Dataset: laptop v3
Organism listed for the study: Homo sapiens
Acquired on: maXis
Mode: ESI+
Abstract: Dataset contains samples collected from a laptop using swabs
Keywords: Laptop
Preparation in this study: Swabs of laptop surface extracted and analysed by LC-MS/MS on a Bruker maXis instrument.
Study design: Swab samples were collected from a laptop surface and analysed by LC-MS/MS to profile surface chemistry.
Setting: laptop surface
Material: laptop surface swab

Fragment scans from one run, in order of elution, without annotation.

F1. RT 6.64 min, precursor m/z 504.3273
strong (>30%): 504.3275
medium (5-30%): 502.3686 502.3214 501.3692 467.2052 463.6961 429.2708 371.2446 335.1915 295.2275 293.2069 282.1929 281.0850 235.1402 233.1105 225.1038 161.1355 154.0986 139.0787 133.1029 127.1139 109.0837

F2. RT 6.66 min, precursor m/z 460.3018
strong (>30%): 460.3015
weak (<5%): 458.3562 457.3471 457.2808 441.3112 431.5067 413.2895 381.3464 359.1990 351.1945 341.2863 324.2755 277.1452 231.1281 193.0964 191.1047 188.1576 166.0899 151.1167 150.1381 141.0696 139.9147

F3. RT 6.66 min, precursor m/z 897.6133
strong (>30%): 897.6130
weak (<5%): 895.6396 895.5943 895.5820 894.6086 894.5349 883.5756 700.4320 651.3711 641.5027 605.3431 601.4454 593.3486 451.2162 386.3914 355.2823 315.1403 303.2166 291.1809 205.1263 165.0869 155.1074

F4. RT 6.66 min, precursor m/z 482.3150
strong (>30%): 482.3142
medium (5-30%): 480.3372 479.3372 479.2876 479.2517 406.1374 371.9461 369.2895 325.1768 323.2916 287.1514 277.2246 277.1849 215.1156 191.1765 185.1477 175.1590 173.0924 163.1992 145.1131 127.1117 111.1243

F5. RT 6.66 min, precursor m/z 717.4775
strong (>30%): 717.4727
medium (5-30%): 715.4706 714.4778 714.4288 503.2781 445.2659 419.2365 403.2374 401.2218 331.1775 319.2155 305.2108 294.1992 287.1447 227.1239 201.1615 184.0742 182.1539 166.0925 161.0976 137.0949 137.0623

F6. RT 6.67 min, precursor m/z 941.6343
strong (>30%): 941.6230
medium (5-30%): 939.5856 902.4533 815.3773 699.4167 682.0825 631.3997 613.3963 576.3645 559.8341 517.3151 427.2126 403.2654 365.1172 193.1229 187.0301 183.1040 163.0697 149.0955 145.1059 120.9690 94.9434

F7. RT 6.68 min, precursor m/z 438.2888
strong (>30%): 438.2890
weak (<5%): 436.3016 430.2932 421.3570 408.7178 393.3564 392.2096 371.7275 347.2927 310.2896 282.3165 280.1424 241.1961 239.1407 237.2564 233.1488 221.8193 181.1283 165.0894 139.0294 118.1577 107.0899

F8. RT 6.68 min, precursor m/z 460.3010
strong (>30%): 460.3013
medium (5-30%): 458.3433 458.3088 457.3935 457.3645 457.3366 443.3500 377.2415 325.1319 310.0515 289.2206 289.1841 228.1210 218.1564 202.1695 193.1544 193.0798 181.1061 170.1064 153.0931 109.1029 107.0827

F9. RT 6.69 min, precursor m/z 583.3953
strong (>30%): 583.3917
medium (5-30%): 581.3894 581.3536
weak (<5%): 581.8509 580.8078 572.8707 563.3732 523.2781 513.3483 442.1598 371.3021 369.0989 361.1915 333.2144 252.0971 231.0929 203.0781 153.0932 149.1359 149.0291 133.0990 122.1023

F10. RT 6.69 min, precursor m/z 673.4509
strong (>30%): 673.4470
medium (5-30%): 671.9247 671.4410 670.4376 654.4348 631.3160 611.4099 447.2737 403.2433 402.2265 374.2159 320.0712 315.1950 273.1641 267.1676 254.1534 199.1080 193.0771 149.0922 148.0880 111.0635 95.0834

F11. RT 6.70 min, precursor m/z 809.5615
strong (>30%): 809.5594
weak (<5%): 807.5252 807.5068 807.4810 806.5035 805.5042 593.4331 569.3243 566.3455 564.3409 501.2832 497.3761 465.2861 463.2574 435.3235 435.2639 305.2039 185.0802 184.0732 172.1369 124.9958 121.1003

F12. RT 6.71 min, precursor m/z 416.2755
strong (>30%): 416.2740
medium (5-30%): 413.2733 399.3281 399.2862 381.3329 380.2910 337.2904 324.8201 314.2109 302.1685 283.1758 264.1658 216.0908 203.1376 186.1365 165.0895 159.1301 147.1176 139.1115 121.0696 103.0513 97.0631

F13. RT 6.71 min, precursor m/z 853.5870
strong (>30%): 853.5840
medium (5-30%): 851.5419 850.5184 849.5400 735.1637 547.3591 467.2999 427.2823 285.1971 227.1344
weak (<5%): 851.9525 809.0418 785.9969 656.4813 501.2951 415.2272 364.2325 335.2485 178.2038 145.0700 120.0849 107.0873

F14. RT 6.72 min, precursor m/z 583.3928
strong (>30%): 583.3920
medium (5-30%): 581.3663 581.3480 581.3362 211.0941
weak (<5%): 581.4088 580.3831 564.3645 559.0205 441.3390 429.2091 409.1846 309.2817 301.1738 277.1758 265.1570 256.2639 226.1073 215.0865 211.1475 185.0503 157.0849

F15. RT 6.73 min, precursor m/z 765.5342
strong (>30%): 765.5340
weak (<5%): 763.5153 763.4725 762.4967 579.3849 508.3265 443.2161 347.1665 297.1325 237.1154 143.0850

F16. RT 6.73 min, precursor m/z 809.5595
strong (>30%): 809.5566
medium (5-30%): 807.5198 184.0725
weak (<5%): 806.8085 806.4677 805.5337 805.4974 748.4747 689.3873 611.3651 565.3470 546.3041 545.3370 517.3427 517.2718 439.3482 421.3279 249.1516 219.1059 179.1152 151.0774 125.0597

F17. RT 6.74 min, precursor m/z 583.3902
strong (>30%): 583.3931
medium (5-30%): 581.3843 581.3531
weak (<5%): 581.6658 580.8696 580.4206 578.3803 573.3082 502.6846 446.0967 406.2212 404.4078 393.2772 393.2180 331.1974 307.1486 247.0958 233.1365 184.0749 136.0770 123.1326 107.0867

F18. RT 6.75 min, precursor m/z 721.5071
strong (>30%): 721.5065
weak (<5%): 719.4536 718.4553 481.3183 465.3340 401.2376 331.1696 211.0961 184.0712 133.0966 123.0731

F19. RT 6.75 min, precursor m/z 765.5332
strong (>30%): 765.5321
weak (<5%): 763.5101 763.4955 763.4761 763.0492 762.5212 726.5353 720.3954 707.9505 686.3677 665.4164 538.4009 526.9738 419.2242 377.2566 349.2257 317.1641 193.9980 187.1115 174.8353 170.1819 131.1402

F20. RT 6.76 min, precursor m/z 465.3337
strong (>30%): 465.3318
medium (5-30%): 423.3381 385.2116 369.2891 327.1029 307.1625 259.1374 251.1695 240.1470 223.0868 209.0749 195.0658 179.0726 173.1318 171.1218 165.1634 156.0944 145.1033 135.1276 131.0855 125.0953 123.0797

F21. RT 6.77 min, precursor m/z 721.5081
strong (>30%): 721.5064
weak (<5%): 719.5613 719.5096 719.4530 718.4942 702.4858 701.4324 493.3308 471.2366 448.2690 421.2219 419.2342 361.1613 331.1832 307.2289 277.0624 267.1549 227.1280 211.0963 164.1506 147.1417 107.0896

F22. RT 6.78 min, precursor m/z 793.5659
strong (>30%): 793.5646
weak (<5%): 791.5267 791.4720 790.4419 789.9933 763.4936 723.5074 722.5320 634.8569 619.3712 471.2477 465.3338 381.1445 357.2082 309.2153 209.9241 205.1405 205.1205 191.1286 184.0719 164.1124 154.0024

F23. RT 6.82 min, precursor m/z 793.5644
strong (>30%): 793.5639
weak (<5%): 791.5187 790.5001 789.5378 699.4317 621.4232 602.4545 601.4181 588.0368 517.3276 501.2792 483.2684 466.3385 465.3397 453.3197 389.2400 184.0732 167.0932 132.9475 109.0652 99.0774 99.0438

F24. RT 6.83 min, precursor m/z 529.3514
strong (>30%): 529.3550 319.2231 233.1158
medium (5-30%): 527.3486 462.3094 389.0538 387.2475 346.2223 335.1826 305.3425 289.1966 249.1441 247.0989 239.1743 229.0738 207.1015 162.0681 161.8378 149.0993 128.9565 105.0784 101.9561

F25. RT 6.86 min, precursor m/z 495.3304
strong (>30%): 495.3327 493.3496 414.3181 413.3241
medium (5-30%): 493.3023 485.6540 463.2933 439.2898 421.3561 393.2337 336.8738 320.1136 297.1831 279.0748 243.1669 236.1060 223.0973 183.0861 181.1273 153.0556 151.0701 95.0867

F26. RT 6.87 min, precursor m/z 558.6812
strong (>30%): 558.6817
medium (5-30%): 556.4022 556.3085 555.8700 555.7982 555.3979 555.3495 555.2850 544.6846 526.3328 439.3342 319.2172 314.2763 313.2583 261.1446 209.1152 167.1042 149.0969
weak (<5%): 440.3399 283.1755 269.1416 120.0455

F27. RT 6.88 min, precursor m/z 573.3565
strong (>30%): 573.3643
medium (5-30%): 571.3999 571.3677 570.3630 541.3392 492.2889 441.3247 409.3008 365.2672 347.2451 305.1237 294.1785 293.2141 281.1581 277.1396 266.1373 243.0957 163.1482 144.0752 141.1545 137.0925 100.9586

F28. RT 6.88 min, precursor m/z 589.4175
strong (>30%): 589.4254 317.1708
medium (5-30%): 587.3920 585.8883 552.1863 530.3630 487.3074 434.4522 430.2804 419.2567 411.3598 319.1795 318.1740 315.1576 289.1764 261.0785 249.0845 234.1181 199.1386 161.1328 109.0995 107.0817

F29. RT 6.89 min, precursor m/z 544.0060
strong (>30%): 544.0056
medium (5-30%): 542.3571 541.3682 527.5629 526.3670 525.3320 511.7980 491.2088 468.3920 463.1395 421.3155 389.2694 387.1147 374.1696 326.8658 310.9027 294.2059 233.1172 231.1401 145.1010 121.0717 117.0816

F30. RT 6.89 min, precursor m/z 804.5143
strong (>30%): 804.5115
medium (5-30%): 802.5253 801.5125 801.4642 184.0717
weak (<5%): 801.9897 801.6001 801.5234 800.5377 800.4814 779.0213 700.7264 513.0178 489.3002 447.2693 379.2948 373.2377 251.1539 249.1474 245.1587 227.1284 205.1261

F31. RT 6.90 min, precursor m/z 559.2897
strong (>30%): 559.2885
medium (5-30%): 557.3781 548.3339 479.3349 455.3397 439.3351 321.2746 319.2185 319.1906 283.1802 261.1459 247.0553 198.9928 184.0777 177.1567 162.0352 155.0231 149.0582 145.0962 142.9408 119.0867 83.8707

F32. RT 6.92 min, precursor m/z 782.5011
strong (>30%): 782.4993
weak (<5%): 780.5135 780.4762 780.4287 779.5152 779.4138 778.8001 764.4888 763.4116 716.7719 650.1692 582.8705 559.4062 503.3363 477.2517 425.2848 379.1713 315.3116 229.1193 215.1391 187.1460 144.0754

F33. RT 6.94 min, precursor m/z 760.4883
strong (>30%): 760.4875
weak (<5%): 758.9721 758.5202 758.4796 757.9950 757.5069 757.4638 756.4518 693.3564 692.3880 691.3648 677.4536 549.3685 435.2862 422.2386 421.2487 392.2216 369.2950 197.0902 184.0714 167.1115 157.0874

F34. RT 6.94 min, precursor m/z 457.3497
strong (>30%): 457.3492
medium (5-30%): 221.2038 199.1613 161.1342
weak (<5%): 327.0782 321.2392 283.2562 274.2169 253.1844 239.1875 231.1342 221.2659 217.9715 185.1071 175.1170 167.0765 163.0746 160.1174 131.0789 129.0767 80.1116 66.9951

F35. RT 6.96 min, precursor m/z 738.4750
strong (>30%): 738.4731
medium (5-30%): 736.3943 735.3915
weak (<5%): 736.9500 736.7567 736.4939 734.9625 734.5202 703.9175 672.2047 649.4561 605.4309 537.3175 505.3320 481.3765 421.2616 379.2755 369.2966 337.0990 256.9537 151.1133 135.0815

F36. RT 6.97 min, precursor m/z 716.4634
strong (>30%): 716.4621
weak (<5%): 714.6955 714.4625 714.0452 713.9975 713.4492 713.3878 697.4698 654.5974 647.3367 635.4770 634.4675 633.4510 542.8488 499.9779 421.2665 421.2390 417.2235 401.2294 369.2940 317.1635 177.1106

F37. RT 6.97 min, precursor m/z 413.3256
strong (>30%): 413.3210
medium (5-30%): 327.2938 316.2195 301.1461 293.1769 277.1319 247.1241 243.1764 242.1202 227.0141 220.8815 200.1474 163.1483 161.1481 160.8277 159.1175 158.8718 157.1088 149.1019 119.0802
weak (<5%): 309.0019 177.1620

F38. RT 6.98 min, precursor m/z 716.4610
strong (>30%): 716.4601
weak (<5%): 714.4590 714.4521 713.4537 712.3843 695.4782 647.3297 635.4783 633.4436 622.3724 603.8958 503.2870 469.3509 445.2547 429.2461 419.2445 418.2236 417.2260 381.2082 325.2718 277.1629 144.0739

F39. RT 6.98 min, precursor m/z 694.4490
strong (>30%): 694.4484
medium (5-30%): 692.3713 691.3672
weak (<5%): 692.5800 692.4684 691.5183 691.4453 680.4683 679.4285 675.4242 675.0484 655.4236 627.4308 626.1743 532.5485 325.2662 319.2251 283.2542 249.1475 217.1561 177.1118 124.0855

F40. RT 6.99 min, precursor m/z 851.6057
strong (>30%): 851.6056
weak (<5%): 849.5164 847.5659 847.5273 818.5015 781.5211 781.4672 781.4142 738.4886 695.4520 665.4580 638.6854 539.3347 537.3453 505.3365 389.2563 213.1199 211.1590 182.9464 173.0156 169.0603 125.0965

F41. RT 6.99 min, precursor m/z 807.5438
strong (>30%): 807.5450
medium (5-30%): 805.5258 184.0738
weak (<5%): 805.5848 804.5078 803.5425 803.4867 635.4265 603.3730 579.5002 552.2897 547.2684 508.3314 503.3097 495.2984 331.1957 285.2038 271.1598 203.1517 181.9527 180.1547 176.1103

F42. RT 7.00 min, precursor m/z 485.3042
strong (>30%): 485.3053 483.3744 469.3535 133.1013
medium (5-30%): 483.3034 482.4871 482.3333 467.3170 366.3226 339.2835 337.3086 329.1382 327.2903 311.2040 299.2513 293.1997 229.0199 217.1414 200.0321 151.0824 142.9415 121.0652

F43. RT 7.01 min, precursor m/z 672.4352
strong (>30%): 672.4353
weak (<5%): 670.4387 669.9568 669.9081 669.4451 616.3771 365.1376 313.3113 221.1349 177.1110 175.0932 133.0869

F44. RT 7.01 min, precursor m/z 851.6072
strong (>30%): 851.6058
weak (<5%): 849.5612 848.5571 847.5560 834.6068 756.5919 737.4513 672.9424 672.4352 622.4362 560.3234 454.3495 445.2589 423.3016 381.2143 327.2219 227.2059 205.1291 195.1215 184.0706 153.0858 93.0292

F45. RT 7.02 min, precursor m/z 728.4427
strong (>30%): 695.4489 694.9475 694.4478
medium (5-30%): 726.5129 726.4605 725.4872 725.4488 724.9420 713.4481 696.5693 695.9448 690.9125 687.4105 672.9304 672.4076 661.4477 650.4096 532.4935 383.2475 362.2088 325.2731 291.1275

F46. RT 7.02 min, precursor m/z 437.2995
strong (>30%): 437.3006
medium (5-30%): 435.3083 435.1948 434.3241 428.4473 371.2982 335.9879 322.2056 283.2193 280.2089 247.2085 235.0380 231.1704 211.1330 208.1733 201.1699 191.0599 184.8917 164.0513 131.1039 119.0868 107.0823

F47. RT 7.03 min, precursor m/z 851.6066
strong (>30%): 851.6050
weak (<5%): 849.5618 849.4948 849.4524 848.5696 847.9084 691.4831 673.9059 672.4435 650.4131 623.3911 612.9155 563.3872 552.3489 523.3418 507.3188 432.1927 228.1481 220.1375 157.0974 147.1080 123.1258

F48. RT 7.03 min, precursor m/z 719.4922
strong (>30%): 719.4904
medium (5-30%): 716.4606 650.4190
weak (<5%): 717.4659 716.3884 702.0223 651.9322 651.4211 650.9261 628.8941 619.3713 611.7542 603.3950 464.2527 463.3367 463.2488 417.2238 402.2311 397.2127 377.3343 365.2047 111.0417

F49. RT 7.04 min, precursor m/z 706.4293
strong (>30%): 672.9384 672.4349
medium (5-30%): 704.7787 704.4689 703.4590 673.9361 673.5280 673.4323 671.9602 650.4191 637.4148 528.4465 521.3561 503.3373 365.1275 267.1172 261.1109 213.1110 211.1504 163.1383
weak (<5%): 702.6863 175.1459

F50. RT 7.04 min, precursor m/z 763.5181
strong (>30%): 763.5168
medium (5-30%): 761.4991 760.4877 759.5154 729.5674 650.9340 605.3921 532.3605 444.3560 442.2250 391.2061 365.7368 365.2182 365.1335 335.1994 301.2256 227.2210 227.1299 210.1259 194.0940 173.8457 108.0871

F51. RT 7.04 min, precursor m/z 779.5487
strong (>30%): 779.5455
medium (5-30%): 777.5383 777.4891 776.5435 776.4824 710.4559 596.3167 567.3350 423.3099 420.2879 419.3305 321.1465 319.2270 313.2763 309.2818 305.1101 291.1548 281.1118 207.2048 193.1241 175.1222 149.0995

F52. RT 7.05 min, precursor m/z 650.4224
strong (>30%): 650.4220
weak (<5%): 648.6514 648.4544 648.3811 647.9589 647.8127 647.4616 647.4150 349.2177 283.2616 183.1106 177.1138 163.1066 149.0953

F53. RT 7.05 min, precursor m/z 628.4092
strong (>30%): 628.4103
weak (<5%): 626.4277 625.4407 625.4019 317.1680 213.1647

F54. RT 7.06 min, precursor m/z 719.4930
strong (>30%): 719.4911
medium (5-30%): 717.4703 716.9737 716.4794 716.4617 651.4138 650.4254
weak (<5%): 716.9232 715.4753 697.4725 650.9302 649.9763 566.9135 529.3433 465.2947 443.3129 418.2295 401.2368 343.2102 295.1547 227.1191 119.0998

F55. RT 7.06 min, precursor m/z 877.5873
strong (>30%): 877.5852
medium (5-30%): 875.5584
weak (<5%): 875.6437 874.6638 874.6179 874.5573 874.2205 802.5845 740.8085 628.4075 596.3389 585.4078 552.3132 523.3835 521.3324 409.2112 332.2000 291.1955 223.1451 185.1342 111.0425 107.0838

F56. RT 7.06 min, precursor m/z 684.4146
strong (>30%): 681.4910 651.4207 650.9227 650.4205
medium (5-30%): 682.4600 681.4357 652.4250 651.9263 651.5264 628.9070 628.4259 489.3600 483.3670 425.4686 413.2346 401.2213 391.2426 382.2334 193.1572 159.1176 135.1139 71.0302

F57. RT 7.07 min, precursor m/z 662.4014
strong (>30%): 629.4121 628.9088 628.4080
medium (5-30%): 660.4556 659.4499 629.9105 305.1759
weak (<5%): 659.4133 628.9916

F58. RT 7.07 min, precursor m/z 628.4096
strong (>30%): 628.4086
weak (<5%): 626.4455 626.3906 625.4585 625.4017 624.8700 602.3776 563.3790 505.3373 448.2917 447.2939 437.3529 233.1122

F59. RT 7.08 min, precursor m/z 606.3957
strong (>30%): 606.3964
weak (<5%): 604.4328 603.4268 283.2634

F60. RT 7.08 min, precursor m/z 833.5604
strong (>30%): 833.5581
weak (<5%): 831.5197 831.4597 830.5821 763.4712 721.4400 606.8928 606.3901 576.4003 563.3692 551.3045 531.3749 515.3209 499.3437 465.2729 459.2877 419.2284 356.2466 267.1310 189.0942 184.0774 69.9650

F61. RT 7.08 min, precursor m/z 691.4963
strong (>30%): 691.4940
medium (5-30%): 689.4512 688.4418 606.3939 121.1001
weak (<5%): 688.9155 629.4082 625.4378 610.9131 606.9009 599.3304 551.3692 436.2862 435.2418 388.0894 359.2553 233.1031 191.0803 149.0946 129.0695 107.0819 91.0528

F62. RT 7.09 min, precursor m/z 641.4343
strong (>30%): 641.4344 606.8972 606.3938
medium (5-30%): 639.4550 607.3993
weak (<5%): 623.3745 608.3967 607.9075 455.3467

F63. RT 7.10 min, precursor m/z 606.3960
strong (>30%): 606.3959
weak (<5%): 604.4373 603.4356 563.3605 283.2641 265.1361 225.1037 177.1152
